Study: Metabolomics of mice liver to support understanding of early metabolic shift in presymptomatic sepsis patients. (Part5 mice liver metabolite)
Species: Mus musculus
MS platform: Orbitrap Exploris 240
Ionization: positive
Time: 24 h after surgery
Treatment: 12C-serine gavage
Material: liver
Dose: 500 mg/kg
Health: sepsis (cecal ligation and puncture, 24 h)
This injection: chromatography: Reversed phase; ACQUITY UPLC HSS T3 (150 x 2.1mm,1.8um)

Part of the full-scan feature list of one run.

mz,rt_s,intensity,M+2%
701.974,378,2.6e5,-
625.003,378,2.6e5,-
326.169,378,2.5e5,-
584.478,378,2.3e5,-
275.160,378,1.9e5,-
876.714,378,1.8e5,-
695.586,378,1.8e5,-
579.322,378,1.8e5,-
868.730,378,1.7e5,-
705.768,378,1.7e5,-
579.489,378,1.7e5,-
527.355,378,1.6e5,-
868.479,378,1.6e5,-
584.310,378,1.4e5,-
441.788,378,1.0e6,-
358.207,378,6.5e5,-
694.985,378,5.2e5,-
430.266,378,5.0e5,-
227.175,378,3.4e5,-
294.861,378,2.5e5,-
371.193,378,2.1e5,-
876.463,378,2.1e5,-
482.274,378,1.9e5,-
649.016,378,1.9e5,-
330.212,378,1.8e5,-
500.585,378,1.4e5,-
486.309,378,1.3e5,-
122.096,378,1.3e5,-
293.150,378,1.2e5,-
493.565,378,1.2e5,-
649.350,378,1.0e5,-
253.152,379,6.2e5,-
267.134,379,5.8e5,-
302.207,379,4.5e5,-
704.996,379,2.8e5,-
72.081,379,2.8e5,-
308.161,379,2.7e5,-
169.086,379,2.7e5,-
324.189,379,2.3e5,-
705.197,379,2.1e5,-
213.160,379,1.9e5,-
673.373,379,1.6e5,-
490.910,379,1.6e5,-
409.208,379,1.4e5,-
587.498,379,1.4e5,-
534.262,379,1.3e5,-
204.123,379,1.0e5,-
881.244,379,7.9e4,-
601.854,380,6.2e5,-
704.796,380,2.7e5,-
239.137,380,2.7e5,-
379.712,380,2.2e5,-
880.742,380,1.8e5,-
289.116,380,1.6e5,-
359.265,380,1.6e5,-
704.595,380,1.6e5,-
368.229,380,1.5e5,-
880.993,380,1.3e5,-
199.144,380,1.3e5,-
187.096,380,1.2e5,-
477.621,380,1.2e5,-
546.965,380,1.1e5,-
109.065,380,9.8e4,-
284.170,380,9.5e4,-
834.427,380,8.5e4,-
266.147,380,8.2e4,-
259.105,380,4.6e5,-
183.102,380,4.0e5,-
120.081,380,2.2e5,-
278.186,380,1.4e5,-
360.202,380,1.1e5,-
750.883,380,9.3e4,-
670.370,380,7.5e4,-
659.383,381,2.8e5,-
418.265,381,2.7e5,-
292.129,381,2.5e5,-
678.339,381,2.4e5,-
172.133,381,1.9e5,-
464.196,381,1.3e5,-
838.206,381,9.8e4,-
837.954,381,9.6e4,-
436.237,382,4.1e5,-
696.372,382,3.6e5,-
537.327,382,3.6e5,-
726.894,382,3.3e5,-
627.590,382,2.9e5,-
441.264,382,2.9e5,-
452.255,382,2.7e5,-
627.841,382,2.5e5,-
503.325,382,2.4e5,-
467.734,382,2.3e5,-
252.166,382,1.6e5,-
574.315,382,1.3e5,-
935.644,382,1.2e5,-
590.333,382,1.2e5,-
780.205,382,1.2e5,-
225.110,382,1.0e5,-
508.792,382,9.1e4,-
265.155,382,4.7e5,-
691.352,382,4.0e5,-
654.786,382,3.1e5,-
416.213,382,2.8e5,-
346.180,382,1.5e5,-
665.379,382,1.1e5,-
507.267,382,8.7e4,-
645.349,382,7.7e4,-
272.186,383,9.8e5,-
253.164,383,3.9e5,-
634.315,383,3.3e5,-
333.156,383,2.4e5,-
717.348,383,1.7e5,-
329.150,383,1.4e5,-
102.091,383,1.2e5,-
540.663,384,4.2e5,-
393.745,384,2.1e5,-
516.320,384,1.2e5,-
163.075,384,9.8e4,-
306.145,385,4.8e5,-
263.142,385,3.0e5,-
302.207,385,2.0e5,-
324.189,385,1.5e5,-
149.074,385,1.4e5,-
278.232,385,1.3e5,-
261.126,385,9.7e4,-
211.144,385,8.7e4,-
418.753,386,8.1e5,-
402.233,386,5.9e5,-
482.764,386,2.1e5,-
703.379,386,1.5e5,-
412.190,386,7.4e4,-
105.033,387,5.5e5,-
180.065,387,5.1e5,-
632.011,387,3.0e5,-
780.947,387,2.1e5,-
672.010,387,2.0e5,-
491.254,387,1.9e5,-
524.598,387,1.9e5,-
703.128,387,1.6e5,-
358.222,387,1.4e5,-
701.911,387,1.4e5,-
613.331,387,1.4e5,-
346.216,387,1.2e5,-
374.239,387,1.2e5,-
736.409,387,1.2e5,-
295.165,387,7.3e5,-
512.300,387,6.2e5,-
724.380,387,4.3e5,-
767.947,387,3.0e5,-
724.129,387,2.9e5,-
202.107,387,2.9e5,-
216.123,387,2.8e5,-
390.202,387,2.4e5,-
202.180,387,2.4e5,-
81.070,387,2.3e5,-
686.390,387,1.5e5,-
127.075,387,1.4e5,-
462.291,387,1.2e5,-
474.260,387,1.1e5,-
589.984,387,9.9e4,-
272.089,388,2.9e5,-
332.218,388,2.8e5,-
701.044,388,2.2e5,-
156.102,388,2.2e5,-
298.097,388,9.2e4,-
174.112,388,9.0e4,-
139.075,388,7.7e4,-
658.359,389,3.6e5,-
784.083,389,3.6e5,-
733.902,389,3.2e5,-
678.360,389,3.0e5,-
678.110,389,2.9e5,-
588.565,389,2.6e5,-
583.377,389,2.5e5,-
677.859,389,2.0e5,-
695.870,389,1.9e5,-
704.386,389,1.5e5,-
389.588,389,1.5e5,-
711.399,389,1.4e5,-
806.193,389,1.0e5,-
205.083,389,8.6e5,-
117.070,389,7.5e5,-
371.228,389,4.8e5,-
276.134,389,3.1e5,-
249.127,389,2.8e5,-
588.314,389,2.1e5,-
649.869,389,1.9e5,-
573.818,389,1.8e5,-
328.197,389,1.6e5,-
359.229,389,1.6e5,-
450.761,389,1.4e5,-
460.239,389,1.4e5,-
222.149,389,1.1e5,-
158.118,389,1.1e5,-
458.309,390,5.4e5,-
536.299,390,3.6e5,-
530.320,390,3.1e5,-
611.801,390,1.4e5,-
753.063,390,1.0e5,-
334.179,390,7.4e4,-
762.415,391,8.9e5,-
